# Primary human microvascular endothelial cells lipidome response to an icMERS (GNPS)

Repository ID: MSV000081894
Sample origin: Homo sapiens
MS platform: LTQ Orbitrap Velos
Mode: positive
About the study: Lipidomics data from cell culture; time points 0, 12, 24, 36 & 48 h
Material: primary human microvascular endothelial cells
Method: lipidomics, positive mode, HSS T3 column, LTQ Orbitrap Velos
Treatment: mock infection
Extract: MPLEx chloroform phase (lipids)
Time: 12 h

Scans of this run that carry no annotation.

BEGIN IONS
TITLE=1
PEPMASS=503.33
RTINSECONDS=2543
391.2021 100
447.2643 59
363.1709 32
335.1397 9
503.3258 8
307.1086 8
419.2334 5
END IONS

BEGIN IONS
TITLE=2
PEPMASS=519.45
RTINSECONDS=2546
407.3094 100
406.3183 61
501.4535 41
504.4070 16
364.3384 11
365.2935 9
405.3423 9
463.2719 6
502.4195 4
447.4800 4
END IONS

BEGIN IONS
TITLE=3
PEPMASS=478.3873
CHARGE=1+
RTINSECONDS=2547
433.3440 100
460.5062 24
461.4438 10
END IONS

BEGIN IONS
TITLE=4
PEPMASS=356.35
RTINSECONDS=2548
338.3634 100
339.3507 63
310.2739 12
286.3548 6
348.2821 6
308.3607 5
226.2150 5
171.2100 5
320.3396 5
212.2447 4
END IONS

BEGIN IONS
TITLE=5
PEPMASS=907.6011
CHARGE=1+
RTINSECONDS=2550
255.2036 100
227.1649 76
649.5641 42
891.5700 27
283.0674 17
648.5998 9
627.6194 5
END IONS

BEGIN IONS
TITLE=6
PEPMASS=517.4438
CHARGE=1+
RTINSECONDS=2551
405.3218 100
363.3394 16
502.4389 13
445.4385 4
END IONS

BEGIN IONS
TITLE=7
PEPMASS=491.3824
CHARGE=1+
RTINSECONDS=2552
473.4622 100
435.3153 11
431.4734 11
123.1261 7
137.1551 4
445.4567 4
474.4487 4
END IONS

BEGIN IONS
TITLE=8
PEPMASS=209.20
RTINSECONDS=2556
149.0390 100
191.1162 90
167.0095 47
139.1746 9
END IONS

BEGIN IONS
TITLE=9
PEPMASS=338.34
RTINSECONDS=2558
321.3435 100
303.3240 50
320.3250 13
268.3303 13
282.3230 11
254.2973 11
198.1695 7
184.2358 6
97.1092 5
111.1400 5
END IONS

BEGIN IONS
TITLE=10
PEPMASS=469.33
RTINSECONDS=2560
329.1850 100
452.4081 57
451.4750 47
330.2707 17
450.4946 14
411.3561 10
409.3682 10
356.3600 9
339.3194 9
227.2683 8
END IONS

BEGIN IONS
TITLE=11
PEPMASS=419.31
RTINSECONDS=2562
275.2225 100
401.3594 96
149.0010 76
127.1456 60
293.1339 28
289.1230 24
363.1613 20
261.1768 19
85.1221 18
402.2875 13
END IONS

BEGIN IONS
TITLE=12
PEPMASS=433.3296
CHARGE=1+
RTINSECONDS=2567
275.0996 100
289.1660 82
141.1227 68
127.0992 58
149.0328 44
85.1167 40
293.1367 31
307.2011 27
99.1060 17
415.4852 17
END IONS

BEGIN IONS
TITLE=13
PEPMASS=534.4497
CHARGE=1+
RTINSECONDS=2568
516.5558 100
517.5101 46
478.4460 15
476.5036 14
489.4381 13
498.6509 12
479.3746 10
474.3545 10
506.5361 8
165.1177 8
END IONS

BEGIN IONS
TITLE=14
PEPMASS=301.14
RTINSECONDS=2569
301.1401 100
240.2309 3
282.3140 1
245.0779 1
288.8720 1
265.7333 1
97.8916 1
END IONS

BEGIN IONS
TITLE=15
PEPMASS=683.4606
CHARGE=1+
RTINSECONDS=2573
666.2298 100
370.3935 14
END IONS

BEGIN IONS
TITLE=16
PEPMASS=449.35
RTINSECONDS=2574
431.3651 100
309.1801 65
308.1869 57
141.1583 47
142.1324 36
291.1416 33
290.1821 30
85.1103 29
307.2084 21
123.1560 19
END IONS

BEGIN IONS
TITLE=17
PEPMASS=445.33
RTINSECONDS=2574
132.1379 100
314.3407 39
149.0228 25
389.2206 17
193.0853 9
149.0593 6
427.3560 6
139.1475 5
END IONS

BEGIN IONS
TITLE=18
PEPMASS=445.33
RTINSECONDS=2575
139.1381 100
427.3175 85
289.1490 83
307.1433 70
132.0581 68
287.0627 66
314.3091 62
389.2019 57
141.1489 54
429.0788 22
END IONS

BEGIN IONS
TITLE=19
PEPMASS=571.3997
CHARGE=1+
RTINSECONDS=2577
553.5865 100
515.3079 86
554.4895 66
562.9073 49
552.7523 32
536.5164 22
513.5650 22
563.5502 21
511.4916 19
459.4128 17
END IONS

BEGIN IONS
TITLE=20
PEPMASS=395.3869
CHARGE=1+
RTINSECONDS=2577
109.1008 100
395.3868 88
123.1165 62
149.1320 57
97.1006 48
111.1163 44
95.0850 44
151.1478 41
125.0957 34
137.1320 32
END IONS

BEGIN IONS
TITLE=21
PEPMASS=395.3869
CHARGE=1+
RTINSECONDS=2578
377.3639 100
359.4368 36
191.1909 23
149.1334 18
378.4373 14
109.1045 13
123.0833 13
339.2906 11
111.0967 11
151.1342 10
END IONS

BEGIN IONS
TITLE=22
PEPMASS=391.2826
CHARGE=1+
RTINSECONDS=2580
149.0191 100
279.1272 84
113.1081 28
166.9930 20
373.3845 19
261.1060 15
71.0650 14
335.3631 5
END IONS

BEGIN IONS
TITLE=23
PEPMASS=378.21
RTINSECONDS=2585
361.4047 100
123.0848 79
97.1278 45
320.2876 45
156.9361 45
307.3484 38
167.1604 34
113.1555 32
192.0780 30
252.1935 27
END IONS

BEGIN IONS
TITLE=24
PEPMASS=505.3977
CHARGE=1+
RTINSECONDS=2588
487.5028 100
449.3647 9
445.3821 7
488.4814 7
407.3713 6
END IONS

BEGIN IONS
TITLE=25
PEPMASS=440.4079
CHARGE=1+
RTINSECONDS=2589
440.4085 100
340.3198 57
300.2886 13
283.2624 10
384.3459 3
END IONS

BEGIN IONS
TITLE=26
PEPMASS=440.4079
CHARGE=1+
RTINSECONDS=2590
340.3011 100
300.3014 19
423.4185 17
283.2905 15
384.2645 9
422.4435 8
341.3199 6
END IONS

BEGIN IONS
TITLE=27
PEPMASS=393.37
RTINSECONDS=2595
393.3710 100
183.1376 61
137.1322 58
375.3610 52
109.1007 46
123.1165 46
95.0850 31
151.1478 28
111.1164 25
165.1634 22
END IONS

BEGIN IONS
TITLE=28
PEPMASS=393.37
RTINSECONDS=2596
375.3661 100
376.2921 20
309.2878 17
267.2051 15
281.2758 14
295.2819 13
357.3582 12
165.1319 10
253.2236 10
337.3102 9
END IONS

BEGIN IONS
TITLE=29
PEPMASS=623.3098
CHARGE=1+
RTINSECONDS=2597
567.3497 100
606.1448 51
267.2281 19
321.9865 13
511.3234 11
END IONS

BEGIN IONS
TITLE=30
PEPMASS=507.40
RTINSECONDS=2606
489.4414 100
471.4234 13
490.2699 6
461.5625 5
END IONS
